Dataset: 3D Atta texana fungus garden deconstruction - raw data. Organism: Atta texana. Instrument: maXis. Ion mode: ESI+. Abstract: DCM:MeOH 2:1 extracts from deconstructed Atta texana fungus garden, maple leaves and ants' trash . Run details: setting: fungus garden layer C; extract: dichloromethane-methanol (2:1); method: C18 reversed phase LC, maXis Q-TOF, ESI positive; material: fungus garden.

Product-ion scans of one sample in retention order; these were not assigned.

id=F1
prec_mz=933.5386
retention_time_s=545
# Product m/z | I(rel)
147.114 | 270
520.241 | 338
537.252 | 372
538.251 | 270
591.260 | 510
592.268 | 785
593.277 | 1000
594.276 | 292
606.249 | 527
607.257 | 527
608.251 | 392
609.269 | 407
621.232 | 258
625.260 | 340
652.284 | 298
675.318 | 473
747.378 | 336
915.531 | 376
916.536 | 479
917.535 | 407
918.557 | 332
933.536 | 888

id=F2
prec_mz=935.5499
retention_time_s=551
# Product m/z | I(rel)
520.249 | 149
591.266 | 161
593.276 | 396
594.271 | 174
606.283 | 166
607.242 | 252
621.232 | 240
624.265 | 167
625.266 | 173
635.282 | 224
639.245 | 1000
640.245 | 416
641.230 | 175
641.261 | 199
657.257 | 313
658.264 | 153
899.517 | 168
915.536 | 195
917.553 | 312
918.537 | 162
933.548 | 299
935.545 | 636

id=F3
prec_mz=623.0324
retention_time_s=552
# Product m/z | I(rel)
289.940 | 59
290.925 | 50
331.952 | 133
333.945 | 50
349.964 | 53
351.954 | 87
393.970 | 277
395.962 | 72
411.978 | 47
413.975 | 152
415.971 | 166
416.962 | 48
455.986 | 197
457.984 | 97
475.994 | 235
477.988 | 408
478.995 | 63
540.005 | 1000
541.010 | 117
558.015 | 357
621.447 | 299
623.032 | 899

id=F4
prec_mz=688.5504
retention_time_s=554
# Product m/z | I(rel)
111.042 | 68
125.057 | 26
135.113 | 32
145.099 | 26
163.109 | 77
177.125 | 27
181.120 | 1000
182.123 | 111
183.133 | 91
203.103 | 22
231.099 | 32
273.185 | 30
283.169 | 24
301.177 | 274
302.183 | 52
319.189 | 73
329.171 | 27
383.327 | 22
403.356 | 35
427.357 | 31
565.458 | 34
625.485 | 25

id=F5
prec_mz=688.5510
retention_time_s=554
# Product m/z | I(rel)
111.041 | 84
135.115 | 40
145.098 | 40
163.108 | 94
181.120 | 1000
182.123 | 117
183.135 | 121
205.121 | 31
231.099 | 67
273.182 | 54
283.167 | 42
301.178 | 437
302.183 | 72
307.297 | 32
319.189 | 78
329.171 | 42
347.183 | 46
383.328 | 23
403.355 | 34
427.354 | 29
565.462 | 24
625.482 | 30

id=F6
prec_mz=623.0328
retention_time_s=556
# Product m/z | I(rel)
181.119 | 117
287.947 | 58
289.944 | 62
301.180 | 78
311.945 | 56
329.957 | 60
331.952 | 130
351.960 | 138
353.951 | 41
393.971 | 184
395.967 | 45
413.974 | 101
415.971 | 143
455.985 | 225
457.981 | 71
475.994 | 263
477.989 | 337
494.003 | 41
540.006 | 1000
541.007 | 97
558.019 | 307
623.031 | 867

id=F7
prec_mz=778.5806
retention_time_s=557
# Product m/z | I(rel)
109.100 | 7
121.098 | 9
135.115 | 7
145.096 | 10
151.037 | 9
167.105 | 9
181.119 | 7
187.149 | 8
203.179 | 10
213.159 | 9
217.194 | 8
337.217 | 7
348.280 | 13
496.324 | 19
504.260 | 11
565.240 | 9
566.249 | 9
567.261 | 7
598.506 | 7
665.568 | 9
775.580 | 15
778.579 | 1000

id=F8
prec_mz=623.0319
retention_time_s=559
# Product m/z | I(rel)
211.091 | 90
289.942 | 78
290.928 | 55
291.936 | 68
331.952 | 94
349.963 | 51
351.962 | 69
353.955 | 57
393.968 | 213
395.962 | 49
413.975 | 169
415.971 | 134
437.338 | 52
455.988 | 235
457.984 | 66
475.992 | 204
477.987 | 394
540.006 | 970
541.008 | 97
558.016 | 335
559.019 | 56
623.030 | 1000

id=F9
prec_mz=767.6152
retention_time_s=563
# Product m/z | I(rel)
119.084 | 93
123.116 | 114
163.110 | 113
173.130 | 80
191.097 | 80
211.147 | 108
249.133 | 94
251.094 | 127
262.138 | 107
280.154 | 84
288.119 | 95
290.136 | 150
306.131 | 127
308.147 | 1000
309.149 | 172
324.144 | 87
325.201 | 83
326.154 | 120
411.353 | 102
424.273 | 113
666.523 | 123
765.574 | 123

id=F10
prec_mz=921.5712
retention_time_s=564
# Product m/z | I(rel)
565.246 | 73
583.258 | 106
591.261 | 89
592.270 | 66
593.245 | 75
593.285 | 75
594.245 | 60
605.241 | 51
607.251 | 68
625.269 | 1000
626.272 | 305
627.274 | 59
642.270 | 171
643.282 | 541
644.285 | 166
883.540 | 76
901.557 | 120
902.558 | 118
903.569 | 97
904.572 | 80
919.573 | 157
921.582 | 234

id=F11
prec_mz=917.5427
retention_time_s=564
# Product m/z | I(rel)
520.247 | 221
533.256 | 224
591.260 | 313
592.269 | 315
593.274 | 638
594.279 | 175
605.239 | 1000
606.243 | 215
606.272 | 232
607.255 | 236
609.269 | 177
623.253 | 226
625.265 | 974
626.267 | 283
641.268 | 160
642.268 | 199
643.278 | 620
883.541 | 231
901.549 | 533
902.551 | 289
903.562 | 178
917.548 | 433

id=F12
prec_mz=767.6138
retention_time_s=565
# Product m/z | I(rel)
215.136 | 66
216.132 | 62
235.127 | 65
244.130 | 141
251.085 | 213
251.128 | 66
262.146 | 98
272.131 | 87
280.155 | 206
288.116 | 114
290.134 | 182
306.137 | 73
308.147 | 1000
309.152 | 196
326.158 | 267
353.343 | 62
411.366 | 170
412.370 | 99
437.341 | 81
512.348 | 60
765.557 | 81
767.610 | 94
